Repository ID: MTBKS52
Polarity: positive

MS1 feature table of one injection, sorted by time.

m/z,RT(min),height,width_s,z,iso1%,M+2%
559.456,16.68,2.6e1,8,-,-,-
430.887,16.68,2.3e1,9,-,-,-
102.092,16.68,2.2e1,6,-,-,-
759.613,16.68,1.7e1,4,-,-,-
634.585,16.68,7.8e1,4,-,-,-
604.532,16.68,6.2e1,5,-,-,-
562.487,16.68,5.5e1,7,-,-,-
573.465,16.68,3.3e1,3,-,-,-
704.633,16.68,3.3e1,5,-,-,-
650.611,16.69,5.7e1,4,-,-,-
652.604,16.69,5.5e1,5,-,-,-
690.626,16.69,4.8e1,6,-,-,-
508.457,16.69,3.1e1,3,-,-,-
589.501,16.69,3.0e1,5,-,-,-
304.959,16.69,2.3e1,5,-,-,-
558.457,16.69,2.1e1,5,-,-,-
514.486,16.69,1.8e1,7,-,-,-
731.661,16.69,1.7e1,5,-,-,-
632.552,16.70,7.5e1,11,-,-,-
568.537,16.70,6.8e1,15,-,-,-
588.504,16.70,4.5e1,4,-,-,-
678.637,16.70,4.2e1,5,-,-,-
603.506,16.70,3.8e1,4,-,-,-
615.495,16.70,3.5e1,4,-,-,-
186.146,16.70,1.6e1,5,-,-,-
697.579,16.70,1.4e1,5,-,-,-
594.543,16.71,7.2e1,5,-,-,-
554.522,16.71,5.5e1,13,-,-,-
616.536,16.71,4.8e1,2,-,-,-
540.504,16.71,4.7e1,4,1,42,-
659.577,16.71,3.0e1,4,-,-,-
542.526,16.71,2.9e1,6,-,-,-
638.586,16.72,7.0e1,6,-,-,-
591.522,16.72,4.7e1,9,-,-,-
574.488,16.72,4.5e1,9,-,-,-
672.593,16.72,4.1e1,10,-,-,-
643.533,16.72,3.5e1,14,-,-,-
229.138,16.72,3.0e1,5,-,-,-
636.583,16.73,8.3e1,16,-,-,-
632.561,16.73,6.7e1,15,-,-,-
610.566,16.73,6.3e1,7,-,-,-
605.535,16.73,5.0e1,6,-,-,-
551.492,16.73,3.0e1,7,-,-,-
695.585,16.73,2.5e1,4,-,-,-
560.484,16.73,2.5e1,3,-,-,-
628.528,16.73,3.5e1,4,-,-,-
698.608,16.73,2.6e1,7,-,-,-
555.519,16.73,2.2e1,3,-,-,-
504.409,16.73,1.3e1,4,-,-,-
646.569,16.74,6.7e1,9,-,-,-
609.563,16.74,5.2e1,9,-,-,-
688.615,16.74,4.9e1,9,-,-,-
226.945,16.74,4.7e1,10,-,-,-
657.560,16.74,3.2e1,8,-,-,-
666.521,16.74,2.0e1,9,-,-,-
707.675,16.74,1.5e1,7,-,-,-
217.102,16.74,1.3e1,4,-,-,-
620.566,16.75,8.0e1,6,-,-,-
596.557,16.75,6.6e1,8,-,-,-
550.486,16.75,6.4e1,8,-,-,-
621.561,16.75,5.5e1,16,-,-,-
441.288,16.75,3.6e1,6,-,-,-
534.471,16.75,3.4e1,4,-,-,-
265.954,16.76,5.0e1,9,-,-,-
692.639,16.76,4.9e1,7,-,-,-
158.964,16.76,3.7e1,14,-,-,-
575.488,16.76,3.2e1,11,-,-,-
627.508,16.76,3.1e1,7,-,-,-
615.505,16.76,3.0e1,2,-,-,-
712.622,16.76,2.5e1,5,-,-,-
484.445,16.76,1.6e1,7,-,-,-
485.316,16.76,1.5e1,6,-,-,-
124.092,16.76,1.5e1,6,-,-,-
768.672,16.76,1.3e1,5,-,-,-
579.512,16.77,5.6e1,3,-,-,-
577.501,16.77,4.6e1,8,-,-,-
700.617,16.77,3.9e1,9,-,-,-
629.531,16.77,3.6e1,6,-,-,-
102.133,16.77,2.9e1,21,-,-,-
520.450,16.77,2.6e1,3,-,-,-
664.613,16.78,6.0e1,11,-,-,-
644.563,16.78,5.0e1,6,-,-,-
522.462,16.78,4.0e1,4,-,-,-
543.077,16.78,2.0e1,6,-,-,-
654.534,16.79,3.2e1,6,-,-,-
691.631,16.79,2.3e1,2,-,-,-
519.418,16.79,1.9e1,7,-,-,-
504.435,16.79,1.4e1,3,-,-,-
537.124,16.79,5.1e1,6,-,-,-
471.305,16.79,2.4e1,5,-,-,-
723.656,16.79,2.4e1,6,-,-,-
583.548,16.80,3.3e1,12,-,-,-
186.144,16.80,1.6e1,6,-,-,-
624.590,16.81,5.0e1,4,-,-,-
541.081,16.81,3.8e1,2,-,-,-
629.514,16.81,3.7e1,3,-,-,-
621.391,16.81,3.3e1,3,-,-,-
575.479,16.81,3.0e1,5,-,-,-
542.094,16.81,2.5e1,5,-,-,-
821.473,16.81,2.2e1,5,-,-,-
822.440,16.81,1.7e1,7,-,-,-
678.619,16.82,6.2e1,4,-,-,-
593.526,16.82,5.1e1,7,-,-,-
560.464,16.82,3.6e1,6,-,-,-
702.627,16.82,3.2e1,3,-,-,-
510.474,16.82,3.0e1,4,-,-,-
561.467,16.82,2.7e1,5,-,-,-
634.565,16.83,7.4e1,7,-,-,-
662.594,16.83,6.3e1,14,-,-,-
616.528,16.83,5.0e1,7,-,-,-
538.126,16.83,4.2e1,6,-,-,-
553.515,16.83,3.7e1,14,-,-,-
691.623,16.83,3.0e1,4,-,-,-
657.544,16.83,2.8e1,5,-,-,-
576.503,16.84,6.1e1,19,-,-,-
666.618,16.84,5.1e1,4,-,-,-
565.500,16.84,4.4e1,8,-,-,-
215.120,16.84,3.2e1,5,-,-,-
587.484,16.84,3.0e1,5,-,-,-
487.343,16.84,2.2e1,4,-,-,-
250.166,16.84,1.6e1,5,-,-,-
279.154,16.84,1.5e1,4,-,-,-
660.593,16.84,7.4e1,6,-,-,-
658.577,16.84,4.8e1,6,-,-,-
661.587,16.84,3.7e1,7,-,-,-
158.962,16.84,3.7e1,3,-,-,-
675.602,16.84,3.2e1,4,-,-,-
655.536,16.84,2.5e1,4,-,-,-
494.438,16.84,2.4e1,15,-,-,-
569.423,16.84,2.3e1,3,-,-,-
541.512,16.84,1.9e1,9,-,-,-
610.571,16.85,6.7e1,4,-,-,-
538.493,16.85,6.5e1,15,-,-,-
550.496,16.85,6.0e1,21,-,-,-
273.157,16.85,4.7e1,4,-,-,-
524.479,16.85,3.9e1,8,-,-,-
540.501,16.85,3.9e1,4,-,-,-
628.513,16.85,3.5e1,5,-,-,-
523.454,16.85,2.6e1,7,-,-,-
509.450,16.85,2.0e1,7,-,-,-
419.294,16.85,1.6e1,2,-,-,-
652.614,16.86,5.4e1,8,-,-,-
589.501,16.86,4.7e1,6,-,-,-
551.484,16.86,4.3e1,6,-,-,-
620.558,16.87,8.3e1,14,-,-,-
609.554,16.87,5.6e1,8,-,-,-
630.537,16.87,5.4e1,24,-,-,-
657.558,16.87,3.9e1,5,-,-,-
651.611,16.87,3.9e1,6,-,-,-
670.565,16.87,3.6e1,3,-,-,-
532.439,16.87,3.2e1,6,-,-,-
544.441,16.87,3.0e1,3,-,-,-
511.467,16.87,1.5e1,6,-,-,-
596.566,16.88,7.7e1,9,1,40,-
616.523,16.88,6.8e1,8,-,-,-
646.576,16.88,6.8e1,5,-,-,-
647.571,16.88,5.2e1,10,-,-,-
619.549,16.88,4.7e1,4,-,-,-
656.557,16.88,3.6e1,8,-,-,-
546.447,16.88,2.5e1,4,-,-,-
744.664,16.88,2.0e1,6,-,-,-
516.404,16.88,1.5e1,4,-,-,-
226.947,16.89,6.7e1,10,-,-,-
668.590,16.89,4.6e1,6,-,-,-
631.533,16.89,4.1e1,5,-,-,-
535.459,16.89,3.5e1,4,-,-,-
519.420,16.89,2.9e1,6,-,-,-
528.506,16.89,2.5e1,7,-,-,-
506.446,16.89,2.1e1,6,-,-,-
497.452,16.89,1.6e1,4,-,-,-
490.390,16.89,1.4e1,4,-,-,-
648.582,16.90,8.3e1,25,-,-,-
552.501,16.90,6.2e1,9,-,-,-
607.540,16.90,6.1e1,13,-,-,-
581.535,16.90,4.5e1,5,-,-,-
658.569,16.90,4.5e1,10,-,-,-
539.497,16.90,3.6e1,6,-,-,-
427.265,16.90,3.6e1,6,-,-,-
304.964,16.90,2.5e1,9,-,-,-
500.491,16.90,1.3e1,10,-,-,-
633.555,16.90,5.9e1,12,-,-,-
588.504,16.90,4.8e1,11,-,-,-
601.493,16.90,3.4e1,4,-,-,-
587.472,16.90,2.8e1,3,-,-,-
613.496,16.90,2.6e1,3,-,-,-
713.608,16.90,2.2e1,3,-,-,-
557.540,16.90,1.4e1,4,-,-,-
588.494,16.91,5.6e1,11,-,-,-
645.555,16.91,5.0e1,5,-,-,-
593.542,16.91,4.9e1,4,-,-,-
672.589,16.91,4.6e1,4,-,-,-
182.185,16.91,3.5e1,4,-,-,-
654.550,16.91,3.4e1,7,-,-,-
430.889,16.91,2.6e1,5,-,-,-
738.626,16.91,1.9e1,5,-,-,-
618.546,16.92,7.1e1,8,-,-,-
129.991,16.92,4.3e1,9,-,-,-
600.492,16.92,3.7e1,3,-,-,-
563.484,16.92,3.1e1,5,-,-,-
673.581,16.92,2.9e1,8,-,-,-
